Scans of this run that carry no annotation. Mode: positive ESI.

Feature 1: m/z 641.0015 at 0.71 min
260.900 = 623
321.055 = 712
329.996 = 603
331.215 = 544
336.970 = 623
382.872 = 504
389.337 = 583
404.924 = 504
455.348 = 613
460.738 = 673
460.901 = 554
489.808 = 663
492.669 = 722
500.981 = 574
518.011 = 603
519.715 = 544
526.950 = 752
538.125 = 504
544.285 = 702
582.018 = 860
602.026 = 999
638.968 = 534

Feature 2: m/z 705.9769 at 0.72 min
84.960 = 58
138.049 = 57
221.033 = 52
473.079 = 56
526.143 = 48
543.265 = 70
567.885 = 48
573.770 = 50
582.011 = 56
584.740 = 57
602.021 = 235
602.101 = 53
603.025 = 136
622.022 = 62
642.963 = 63
644.006 = 999
645.004 = 282
649.958 = 51
657.977 = 82
665.967 = 49
685.975 = 55
705.975 = 173

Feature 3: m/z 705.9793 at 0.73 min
90.976 = 91
141.022 = 71
257.256 = 109
416.328 = 75
442.841 = 75
484.768 = 80
494.820 = 76
503.815 = 120
510.184 = 92
516.797 = 82
518.950 = 76
520.826 = 103
548.802 = 91
552.688 = 86
582.021 = 103
602.021 = 135
623.956 = 100
644.007 = 999
645.014 = 122
646.014 = 75
660.010 = 76
705.976 = 279

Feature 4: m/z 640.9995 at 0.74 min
190.975 = 177
266.878 = 180
430.855 = 189
430.991 = 174
456.337 = 174
458.829 = 186
469.174 = 168
472.953 = 221
490.743 = 174
492.779 = 174
506.240 = 215
518.005 = 218
540.011 = 183
542.945 = 209
550.708 = 189
551.030 = 197
562.010 = 229
562.720 = 177
581.332 = 226
602.020 = 999
603.026 = 375
638.043 = 186

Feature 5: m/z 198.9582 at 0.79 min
84.958 = 210
101.025 = 160
106.991 = 145
120.951 = 447
122.951 = 214
123.091 = 133
138.959 = 866
140.011 = 200
140.956 = 242
141.934 = 145
146.027 = 147
151.994 = 186
154.074 = 165
154.964 = 166
156.969 = 349
157.959 = 152
158.971 = 312
174.976 = 999
175.968 = 242
176.979 = 573
192.983 = 182
193.992 = 128

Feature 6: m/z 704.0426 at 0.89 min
359.864 = 60
395.974 = 63
402.875 = 64
458.893 = 61
468.455 = 69
479.547 = 56
514.923 = 64
529.843 = 63
539.902 = 58
542.802 = 57
577.237 = 56
582.020 = 85
596.780 = 52
601.739 = 57
602.025 = 209
618.116 = 61
622.024 = 52
636.718 = 56
641.482 = 52
644.010 = 999
645.011 = 228
646.046 = 55

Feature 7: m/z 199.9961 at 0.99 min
72.988 = 148
88.983 = 130
106.992 = 232
107.087 = 124
120.952 = 387
122.948 = 142
123.080 = 124
138.954 = 378
140.959 = 238
143.000 = 135
152.953 = 194
156.965 = 871
157.965 = 191
158.968 = 171
159.943 = 119
159.973 = 191
164.967 = 126
174.980 = 999
175.977 = 265
176.980 = 418
193.004 = 169
193.980 = 117

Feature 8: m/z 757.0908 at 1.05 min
136.073 = 305
137.079 = 93
138.049 = 100
138.065 = 93
391.820 = 130
410.822 = 111
432.801 = 111
457.314 = 100
509.758 = 97
526.517 = 122
574.737 = 99
577.528 = 106
585.418 = 93
603.037 = 93
603.388 = 86
607.938 = 95
641.416 = 102
644.009 = 999
644.074 = 90
644.153 = 93
645.016 = 232
646.001 = 93

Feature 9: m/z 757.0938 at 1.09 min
100.889 = 81
120.083 = 88
135.062 = 76
136.074 = 139
351.384 = 85
503.159 = 99
509.026 = 76
516.083 = 78
527.786 = 82
545.993 = 82
562.121 = 73
570.831 = 78
594.745 = 78
604.785 = 71
613.804 = 81
616.264 = 72
624.806 = 83
639.238 = 69
644.008 = 999
644.193 = 77
645.015 = 149
657.128 = 77

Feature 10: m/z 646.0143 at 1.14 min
313.858 = 83
354.694 = 84
354.836 = 79
356.887 = 91
368.883 = 100
400.289 = 103
417.407 = 87
442.938 = 94
453.789 = 84
456.809 = 104
464.270 = 104
490.091 = 89
490.364 = 100
495.851 = 83
515.144 = 110
523.792 = 83
532.009 = 96
544.749 = 80
545.333 = 120
609.213 = 93
610.902 = 83
644.009 = 999

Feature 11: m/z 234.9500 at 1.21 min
84.959 = 95
99.984 = 115
122.972 = 179
138.967 = 127
168.969 = 211
170.102 = 126
170.954 = 99
178.954 = 98
178.986 = 103
180.923 = 151
188.121 = 118
188.951 = 102
193.976 = 102
198.933 = 213
200.931 = 136
206.920 = 105
208.927 = 93
212.960 = 105
214.939 = 100
216.942 = 186
232.967 = 96
234.950 = 999

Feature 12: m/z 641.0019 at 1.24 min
225.999 = 331
253.910 = 312
254.059 = 356
280.921 = 331
371.204 = 336
408.830 = 297
410.848 = 322
428.854 = 575
439.268 = 312
448.827 = 297
450.509 = 458
452.879 = 336
455.997 = 327
490.875 = 312
534.948 = 317
535.302 = 312
537.788 = 288
582.011 = 614
596.785 = 317
599.965 = 312
602.021 = 999
622.034 = 302

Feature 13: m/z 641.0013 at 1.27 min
321.843 = 320
371.975 = 395
421.164 = 310
435.821 = 342
441.479 = 347
445.170 = 310
446.824 = 342
455.870 = 320
456.826 = 385
465.032 = 331
494.333 = 347
503.306 = 315
507.373 = 347
507.512 = 326
507.825 = 369
513.760 = 305
530.740 = 310
541.006 = 411
544.722 = 310
582.004 = 491
602.025 = 999
622.024 = 358

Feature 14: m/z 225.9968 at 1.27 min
86.059 = 143
107.087 = 114
120.953 = 316
122.968 = 176
138.943 = 98
138.963 = 305
140.986 = 124
156.975 = 473
158.986 = 136
167.916 = 202
168.958 = 102
174.061 = 110
174.986 = 999
175.985 = 112
176.984 = 154
184.970 = 597
185.001 = 110
196.919 = 102
200.945 = 100
201.941 = 110
202.014 = 143
210.011 = 109

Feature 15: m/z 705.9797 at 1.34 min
84.958 = 85
427.347 = 60
439.856 = 52
467.832 = 64
468.757 = 80
492.351 = 52
508.807 = 55
514.810 = 49
519.457 = 55
524.753 = 50
525.920 = 56
557.718 = 65
565.879 = 58
600.112 = 64
602.020 = 163
622.017 = 118
644.010 = 999
644.091 = 50
645.006 = 177
646.020 = 59
660.149 = 55
705.984 = 192

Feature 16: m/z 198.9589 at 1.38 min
47.067 = 71
90.017 = 89
95.093 = 79
112.994 = 103
113.962 = 76
116.931 = 275
116.976 = 123
120.953 = 142
122.952 = 76
134.945 = 77
138.955 = 310
139.846 = 82
147.033 = 75
155.061 = 95
156.970 = 531
157.969 = 82
158.968 = 126
174.974 = 999
175.971 = 83
176.978 = 121
192.987 = 94
194.990 = 112

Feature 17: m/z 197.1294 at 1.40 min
82.056 = 102
82.984 = 135
98.064 = 115
98.067 = 110
99.994 = 125
102.978 = 109
116.977 = 190
118.919 = 117
120.953 = 334
135.115 = 112
138.966 = 431
141.079 = 172
147.014 = 133
150.950 = 125
156.965 = 578
158.971 = 178
174.976 = 999
175.971 = 164
176.982 = 109
180.960 = 110
187.960 = 112
192.958 = 109

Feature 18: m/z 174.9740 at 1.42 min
88.951 = 96
90.028 = 125
90.904 = 122
91.056 = 127
97.000 = 103
98.973 = 101
106.992 = 237
120.944 = 186
124.970 = 110
125.966 = 93
132.064 = 91
134.945 = 91
135.976 = 149
138.951 = 473
139.947 = 105
139.995 = 100
140.955 = 215
142.986 = 260
156.962 = 622
158.961 = 118
166.964 = 103
174.975 = 999

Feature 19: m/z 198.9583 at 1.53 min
80.981 = 133
84.960 = 103
97.995 = 97
106.990 = 139
107.901 = 122
110.003 = 116
120.953 = 240
121.066 = 105
138.953 = 457
139.973 = 103
140.960 = 222
156.966 = 365
157.965 = 146
158.973 = 190
165.102 = 125
168.925 = 97
171.979 = 112
174.927 = 118
174.976 = 999
175.975 = 158
176.981 = 607
193.984 = 103

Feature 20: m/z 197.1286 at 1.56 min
97.991 = 110
106.995 = 119
107.062 = 103
112.994 = 145
116.928 = 119
120.953 = 194
122.921 = 110
138.957 = 623
140.959 = 416
148.023 = 107
152.952 = 105
153.959 = 107
154.072 = 111
156.965 = 554
158.968 = 132
169.085 = 131
170.965 = 103
174.976 = 999
175.971 = 105
176.978 = 236
192.980 = 136
197.125 = 118

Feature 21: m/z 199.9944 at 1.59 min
84.960 = 108
85.943 = 87
96.939 = 83
106.991 = 322
114.015 = 109
120.954 = 152
128.955 = 105
133.976 = 87
138.961 = 205
140.961 = 144
150.954 = 83
152.952 = 157
154.070 = 103
156.965 = 281
157.961 = 80
158.967 = 117
174.975 = 999
176.980 = 361
180.979 = 81
181.984 = 85
192.985 = 136
194.996 = 161

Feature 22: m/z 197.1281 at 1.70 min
96.937 = 124
99.963 = 169
106.992 = 133
120.951 = 288
124.110 = 212
124.959 = 120
132.982 = 147
136.073 = 120
138.960 = 343
139.948 = 183
140.959 = 169
154.075 = 135
156.962 = 884
156.965 = 469
157.017 = 137
157.960 = 205
158.966 = 262
161.016 = 147
174.977 = 999
175.972 = 282
176.979 = 354
192.986 = 128

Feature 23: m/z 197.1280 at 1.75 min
73.085 = 60
106.993 = 67
116.929 = 61
120.952 = 129
136.048 = 64
137.081 = 83
138.962 = 346
139.949 = 76
139.995 = 72
140.949 = 104
152.951 = 78
154.072 = 104
156.969 = 411
157.959 = 119
158.973 = 134
168.977 = 60
172.961 = 61
174.974 = 999
175.976 = 64
176.980 = 145
193.009 = 60
194.986 = 64

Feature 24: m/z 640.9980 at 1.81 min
106.098 = 532
299.996 = 825
355.219 = 651
390.354 = 541
418.814 = 532
421.777 = 605
422.306 = 605
438.852 = 550
442.812 = 541
454.810 = 541
487.793 = 541
488.724 = 632
503.780 = 596
503.900 = 669
510.144 = 586
524.772 = 559
536.771 = 559
540.115 = 605
548.309 = 706
550.783 = 669
582.014 = 532
602.028 = 999

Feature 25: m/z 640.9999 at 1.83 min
197.125 = 301
267.173 = 295
287.955 = 328
303.227 = 354
310.165 = 338
314.944 = 295
318.997 = 392
319.988 = 376
366.273 = 295
368.807 = 311
411.971 = 295
440.782 = 328
466.925 = 317
485.302 = 435
499.306 = 285
516.901 = 387
519.498 = 317
528.755 = 333
562.013 = 510
602.023 = 999
603.027 = 575
622.781 = 349

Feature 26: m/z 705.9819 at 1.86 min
127.833 = 51
408.802 = 77
410.858 = 52
416.851 = 59
418.501 = 47
447.880 = 45
451.792 = 45
480.793 = 54
494.811 = 45
520.178 = 57
521.144 = 44
524.808 = 58
563.914 = 50
589.282 = 52
602.018 = 118
603.029 = 55
625.010 = 52
644.012 = 999
645.008 = 171
646.028 = 120
646.119 = 46
685.947 = 45

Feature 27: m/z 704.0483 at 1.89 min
224.939 = 66
328.903 = 73
365.661 = 73
420.349 = 87
422.328 = 67
424.447 = 98
428.869 = 84
431.900 = 67
448.166 = 77
451.361 = 78
509.269 = 87
570.015 = 69
582.014 = 72
583.823 = 73
602.021 = 142
602.120 = 66
638.832 = 65
644.008 = 999
645.020 = 411
646.015 = 79
685.985 = 65
702.225 = 67

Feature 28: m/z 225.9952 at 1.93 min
84.958 = 120
95.971 = 105
96.949 = 145
97.967 = 118
104.957 = 142
120.952 = 218
124.079 = 118
134.942 = 106
138.963 = 587
139.962 = 110
139.983 = 111
147.033 = 120
148.948 = 130
151.084 = 155
156.974 = 526
166.958 = 257
174.985 = 999
176.989 = 241
177.183 = 111
184.970 = 494
185.969 = 159
200.951 = 130

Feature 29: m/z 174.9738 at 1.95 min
72.976 = 132
85.967 = 209
88.977 = 170
97.080 = 142
106.992 = 363
115.968 = 156
116.931 = 130
120.957 = 183
122.947 = 127
133.034 = 156
134.946 = 166
134.995 = 142
137.061 = 144
138.951 = 759
142.986 = 175
143.988 = 144
152.950 = 142
156.962 = 999
158.963 = 245
160.917 = 125
170.964 = 149
174.974 = 877

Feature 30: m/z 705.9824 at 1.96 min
84.913 = 46
86.914 = 49
306.110 = 47
321.191 = 41
333.944 = 43
336.849 = 40
443.294 = 58
465.766 = 44
530.791 = 50
540.014 = 44
555.913 = 42
566.726 = 42
589.065 = 46
602.031 = 106
603.035 = 74
615.722 = 43
622.030 = 73
644.009 = 999
645.014 = 253
650.769 = 44
685.975 = 150
705.982 = 73

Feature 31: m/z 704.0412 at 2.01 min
393.881 = 55
398.931 = 59
428.778 = 66
442.273 = 57
443.352 = 72
481.325 = 73
550.237 = 65
555.650 = 64
564.749 = 62
573.242 = 58
582.747 = 68
602.028 = 126
622.726 = 62
623.987 = 63
643.079 = 74
643.210 = 60
644.008 = 999
645.013 = 228
646.016 = 78
648.434 = 69
650.440 = 70
678.032 = 70

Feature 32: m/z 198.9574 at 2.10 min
71.883 = 128
84.959 = 203
98.993 = 161
106.990 = 194
112.028 = 131
120.954 = 405
133.021 = 131
138.961 = 411
139.949 = 174
140.958 = 137
141.956 = 168
145.954 = 131
156.967 = 449
157.005 = 215
157.981 = 128
158.968 = 540
174.975 = 999
175.969 = 300
176.979 = 497
192.980 = 228
194.908 = 128
194.989 = 201

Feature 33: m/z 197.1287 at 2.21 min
84.960 = 117
93.991 = 109
96.078 = 120
113.075 = 120
120.950 = 177
122.950 = 109
132.945 = 96
138.955 = 267
139.948 = 102
140.957 = 150
148.964 = 133
153.946 = 106
156.965 = 295
157.965 = 199
158.967 = 161
174.880 = 94
174.974 = 999
175.974 = 137
176.979 = 300
183.951 = 99
192.984 = 274
194.998 = 97

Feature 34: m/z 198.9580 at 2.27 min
58.985 = 110
78.985 = 140
84.960 = 110
89.037 = 126
106.992 = 166
120.953 = 210
121.953 = 155
122.949 = 161
134.943 = 213
138.952 = 760
140.958 = 260
141.968 = 122
156.965 = 999
157.964 = 148
158.969 = 171
174.974 = 935
175.970 = 150
176.981 = 382
180.940 = 110
192.983 = 243
194.943 = 110
194.991 = 129

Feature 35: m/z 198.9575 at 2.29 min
100.028 = 112
107.060 = 109
116.068 = 160
116.930 = 114
120.953 = 177
128.958 = 112
130.014 = 112
130.064 = 123
138.958 = 377
140.961 = 316
144.930 = 115
152.950 = 152
155.981 = 118
156.968 = 549
158.970 = 193
171.967 = 107
174.977 = 999
175.970 = 132
175.987 = 157
176.981 = 576
178.944 = 115
192.979 = 125

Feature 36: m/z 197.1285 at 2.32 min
51.956 = 87
110.057 = 84
120.954 = 128
125.117 = 86
133.050 = 90
133.978 = 100
134.038 = 83
134.940 = 88
138.963 = 405
140.966 = 94
143.976 = 83
150.960 = 90
152.952 = 144
156.965 = 402
158.969 = 175
161.117 = 102
161.958 = 106
170.959 = 155
174.974 = 999
175.977 = 154
176.978 = 266
192.984 = 134

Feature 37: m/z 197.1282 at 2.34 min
75.879 = 124
85.883 = 90
112.026 = 99
119.003 = 129
119.081 = 106
120.952 = 454
125.002 = 92
130.965 = 87
134.952 = 119
138.962 = 489
140.959 = 281
142.957 = 111
147.932 = 117
154.079 = 140
156.963 = 999
157.962 = 146
158.975 = 184
174.975 = 914
175.973 = 196
176.983 = 422
178.923 = 92
186.106 = 104

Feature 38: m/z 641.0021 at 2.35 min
147.082 = 394
336.908 = 427
412.762 = 532
428.854 = 486
436.793 = 388
455.985 = 526
465.882 = 394
476.705 = 453
477.986 = 710
485.810 = 408
487.314 = 408
495.922 = 467
510.382 = 394
513.746 = 408
518.004 = 493
523.539 = 394
530.278 = 427
541.007 = 408
548.802 = 552
589.804 = 532
595.349 = 401
602.023 = 999

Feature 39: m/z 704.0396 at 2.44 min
351.385 = 56
403.027 = 58
434.954 = 62
450.273 = 57
456.898 = 55
458.331 = 59
478.995 = 54
506.988 = 55
515.153 = 54
516.792 = 60
537.273 = 54
552.286 = 54
570.252 = 53
578.044 = 68
582.016 = 56
602.020 = 72
606.910 = 54
644.007 = 999
644.069 = 138
644.173 = 72
645.015 = 190
685.974 = 67

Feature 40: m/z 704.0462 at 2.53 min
108.932 = 78
184.024 = 70
271.051 = 72
393.806 = 85
398.867 = 84
436.892 = 81
452.841 = 74
472.323 = 73
478.834 = 76
518.430 = 70
522.784 = 76
532.845 = 70
536.094 = 101
545.761 = 90
598.900 = 101
622.741 = 72
640.863 = 82
643.947 = 74
644.009 = 999
645.015 = 223
646.013 = 210
686.037 = 88

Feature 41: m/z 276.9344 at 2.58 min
84.962 = 80
105.070 = 83
117.073 = 81
134.943 = 179
135.946 = 88
149.026 = 141
167.857 = 88
170.958 = 85
179.085 = 146
191.084 = 106
198.932 = 304
205.097 = 139
216.940 = 135
218.107 = 125
230.939 = 120
233.134 = 81
234.916 = 109
234.952 = 999
235.948 = 155
236.948 = 159
248.937 = 133
252.962 = 126

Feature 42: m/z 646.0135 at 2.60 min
353.344 = 65
368.277 = 76
373.833 = 101
399.817 = 66
406.975 = 71
407.336 = 84
428.848 = 70
436.465 = 76
437.466 = 86
448.507 = 71
455.862 = 69
462.806 = 75
464.878 = 76
465.886 = 78
483.884 = 78
496.794 = 81
559.857 = 71
571.763 = 70
582.013 = 84
591.175 = 92
643.891 = 67
644.010 = 999

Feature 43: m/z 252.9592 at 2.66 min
99.982 = 63
142.985 = 64
156.072 = 68
177.021 = 58
190.953 = 65
198.929 = 332
199.931 = 73
203.924 = 69
206.978 = 82
212.934 = 62
216.941 = 243
216.994 = 65
222.917 = 65
223.921 = 68
232.934 = 59
233.079 = 60
234.950 = 999
235.952 = 62
236.948 = 152
239.931 = 62
240.934 = 59
252.955 = 83

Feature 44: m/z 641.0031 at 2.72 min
195.154 = 169
229.955 = 217
313.193 = 162
319.096 = 165
368.872 = 202
378.989 = 184
383.811 = 180
438.939 = 175
446.872 = 199
452.828 = 235
460.295 = 184
493.804 = 208
529.285 = 165
540.007 = 232
540.263 = 205
540.984 = 169
564.769 = 175
595.276 = 169
596.771 = 187
602.022 = 999
603.034 = 169
610.735 = 171

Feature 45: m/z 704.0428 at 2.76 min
88.974 = 63
209.240 = 75
275.025 = 53
287.695 = 67
331.052 = 61
382.877 = 58
393.471 = 62
420.117 = 60
467.458 = 69
482.803 = 68
488.289 = 62
490.708 = 65
493.857 = 56
507.790 = 55
510.418 = 66
555.950 = 62
581.764 = 54
602.029 = 77
643.417 = 54
644.009 = 999
645.005 = 255
656.890 = 59

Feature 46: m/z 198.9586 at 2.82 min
78.987 = 160
95.083 = 123
97.971 = 127
103.057 = 127
106.993 = 123
116.147 = 143
120.955 = 400
122.948 = 103
134.941 = 105
138.955 = 351
139.954 = 122
140.958 = 238
152.961 = 107
154.070 = 160
156.969 = 539
157.962 = 208
158.968 = 226
174.974 = 999
175.972 = 150
176.980 = 390
192.985 = 250
197.129 = 118

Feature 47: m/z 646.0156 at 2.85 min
243.152 = 73
305.227 = 76
315.064 = 64
396.849 = 135
398.887 = 62
403.123 = 78
426.838 = 66
427.947 = 71
446.850 = 108
447.796 = 69
465.320 = 80
476.774 = 75
482.853 = 66
486.832 = 86
492.956 = 77
499.332 = 82
507.221 = 70
525.765 = 69
533.772 = 71
547.402 = 69
643.362 = 92
644.010 = 999

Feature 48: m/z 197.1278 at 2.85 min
78.986 = 91
98.053 = 87
100.072 = 91
106.991 = 97
120.953 = 208
122.950 = 98
134.940 = 101
134.970 = 111
138.953 = 407
140.072 = 95
146.059 = 90
152.957 = 91
156.969 = 450
157.963 = 164
158.966 = 166
163.926 = 121
163.959 = 101
168.922 = 98
174.973 = 999
176.984 = 187
180.981 = 91
188.954 = 122

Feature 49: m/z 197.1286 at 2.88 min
97.064 = 144
98.062 = 135
118.947 = 144
120.943 = 120
122.955 = 124
138.954 = 462
140.958 = 226
148.968 = 147
154.077 = 112
156.967 = 326
157.962 = 151
160.094 = 114
167.956 = 117
169.163 = 117
172.956 = 115
173.980 = 119
174.973 = 999
175.980 = 134
176.977 = 378
192.984 = 117
194.912 = 125
194.988 = 134

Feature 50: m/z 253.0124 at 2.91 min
84.898 = 80
98.985 = 82
99.990 = 107
109.067 = 84
115.959 = 116
118.077 = 91
134.941 = 83
149.002 = 98
168.925 = 83
171.964 = 98
174.981 = 136
182.968 = 90
184.972 = 83
198.928 = 701
199.931 = 191
216.940 = 611
218.935 = 124
219.888 = 80
232.928 = 86
234.951 = 999
235.949 = 151
251.039 = 96

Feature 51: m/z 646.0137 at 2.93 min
138.052 = 96
169.095 = 81
312.230 = 79
394.394 = 85
394.796 = 91
429.342 = 112
437.383 = 81
442.377 = 83
444.165 = 81
450.825 = 87
451.843 = 93
463.820 = 84
468.834 = 104
483.797 = 80
493.826 = 85
495.515 = 100
495.798 = 87
512.832 = 85
541.997 = 80
587.773 = 91
643.816 = 96
644.011 = 999

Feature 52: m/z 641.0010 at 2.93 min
158.966 = 209
226.140 = 203
275.164 = 203
351.150 = 206
388.804 = 230
389.883 = 199
393.336 = 203
397.475 = 203
475.339 = 199
477.986 = 206
484.484 = 199
492.749 = 267
499.683 = 206
502.776 = 203
506.165 = 240
518.009 = 361
519.974 = 219
529.843 = 199
541.997 = 216
579.762 = 277
582.020 = 290
602.016 = 999

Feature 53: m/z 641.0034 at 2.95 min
244.095 = 329
270.988 = 320
298.009 = 390
310.985 = 342
329.174 = 272
344.223 = 311
368.830 = 289
405.849 = 289
411.939 = 311
412.302 = 307
421.789 = 285
428.865 = 403
442.800 = 267
452.333 = 364
467.260 = 289
472.789 = 298
491.792 = 315
504.811 = 272
582.016 = 350
602.023 = 999
602.095 = 372
603.017 = 701

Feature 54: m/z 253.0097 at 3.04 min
74.935 = 87
119.084 = 73
121.852 = 69
133.972 = 81
134.953 = 61
136.008 = 63
179.969 = 66
198.926 = 367
200.959 = 80
203.915 = 65
206.976 = 72
212.936 = 66
216.940 = 418
216.982 = 75
222.940 = 63
233.960 = 67
234.950 = 999
235.047 = 68
235.953 = 118
236.951 = 65
238.292 = 75
240.935 = 67

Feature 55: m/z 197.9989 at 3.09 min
98.062 = 112
114.023 = 108
120.951 = 202
122.945 = 124
124.114 = 142
134.942 = 146
138.954 = 371
139.954 = 131
140.959 = 174
142.983 = 111
147.944 = 110
156.962 = 711
158.973 = 213
170.958 = 129
174.976 = 999
175.978 = 165
176.980 = 327
178.062 = 108
179.948 = 112
180.912 = 143
181.078 = 107
192.984 = 124

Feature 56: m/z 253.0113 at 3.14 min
97.991 = 95
99.988 = 89
116.929 = 91
116.967 = 110
156.975 = 94
168.930 = 92
168.977 = 96
175.002 = 91
185.047 = 117
188.885 = 100
194.934 = 94
198.925 = 215
213.925 = 100
216.941 = 275
219.908 = 96
221.920 = 102
231.105 = 99
231.930 = 92
234.951 = 999
235.953 = 149
236.946 = 213
239.934 = 102

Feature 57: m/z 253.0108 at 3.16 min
99.987 = 134
102.096 = 129
131.975 = 118
142.983 = 127
166.980 = 110
184.996 = 108
191.946 = 108
193.061 = 120
194.960 = 108
197.050 = 120
198.926 = 620
199.941 = 123
210.023 = 112
216.942 = 539
218.938 = 144
223.933 = 127
230.931 = 254
232.931 = 129
234.951 = 999
235.948 = 120
238.939 = 118
240.935 = 114

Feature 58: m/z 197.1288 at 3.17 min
76.929 = 127
107.048 = 130
107.994 = 111
113.077 = 106
114.964 = 119
116.931 = 243
118.936 = 96
120.849 = 119
120.951 = 243
122.948 = 106
134.945 = 139
137.995 = 104
138.953 = 385
139.949 = 142
140.960 = 148
154.059 = 129
154.075 = 117
156.963 = 999
174.975 = 688
175.971 = 156
176.976 = 341
192.981 = 181

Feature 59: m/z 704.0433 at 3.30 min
84.962 = 79
352.869 = 69
392.351 = 72
397.257 = 69
429.330 = 90
447.812 = 75
449.146 = 73
453.357 = 90
459.971 = 90
471.071 = 98
476.765 = 72
477.969 = 73
541.048 = 126
547.750 = 72
559.071 = 94
570.931 = 77
602.009 = 78
603.013 = 110
617.439 = 70
622.035 = 97
644.007 = 999
645.010 = 269

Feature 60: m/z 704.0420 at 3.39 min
83.022 = 73
84.910 = 67
361.344 = 80
368.883 = 81
406.325 = 66
407.059 = 67
408.858 = 70
427.240 = 97
436.904 = 79
475.798 = 77
497.459 = 69
510.772 = 66
532.142 = 76
562.706 = 66
568.772 = 72
573.408 = 71
588.428 = 86
600.404 = 66
602.032 = 72
622.023 = 67
644.010 = 999
645.014 = 199

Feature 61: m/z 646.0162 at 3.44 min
323.933 = 91
336.798 = 93
339.218 = 135
355.076 = 123
360.845 = 75
398.851 = 85
399.356 = 81
423.812 = 106
456.906 = 82
472.750 = 77
506.406 = 84
517.787 = 85
534.300 = 81
536.245 = 78
548.113 = 93
556.780 = 80
559.170 = 84
560.746 = 81
568.383 = 95
622.007 = 107
643.755 = 110
644.010 = 999

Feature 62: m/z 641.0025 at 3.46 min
92.117 = 254
123.111 = 284
262.924 = 288
285.991 = 230
297.995 = 307
331.215 = 396
362.997 = 261
372.796 = 242
400.815 = 234
428.856 = 350
445.045 = 250
446.865 = 365
447.876 = 242
470.557 = 284
484.816 = 250
488.302 = 258
507.306 = 269
520.781 = 311
522.029 = 234
549.780 = 234
602.016 = 999
633.712 = 246

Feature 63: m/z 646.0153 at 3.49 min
138.056 = 106
211.148 = 81
214.160 = 93
280.175 = 109
363.020 = 85
370.852 = 85
385.901 = 98
397.855 = 95
438.785 = 99
448.835 = 95
452.798 = 92
456.817 = 106
466.869 = 103
470.803 = 92
481.465 = 82
518.344 = 92
551.259 = 83
558.352 = 82
571.173 = 103
643.735 = 86
644.010 = 999
646.014 = 92

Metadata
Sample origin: Homo sapiens
MS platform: maXis
Preparation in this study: Breast milk extracted with different solvents; C18 reversed-phase UHPLC, Bruker maXis Impact, positive mode LC-MS/MS.
Method: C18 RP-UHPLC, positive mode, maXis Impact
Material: breast milk
Project: Breast Milk metabolomics - Solvent Screen
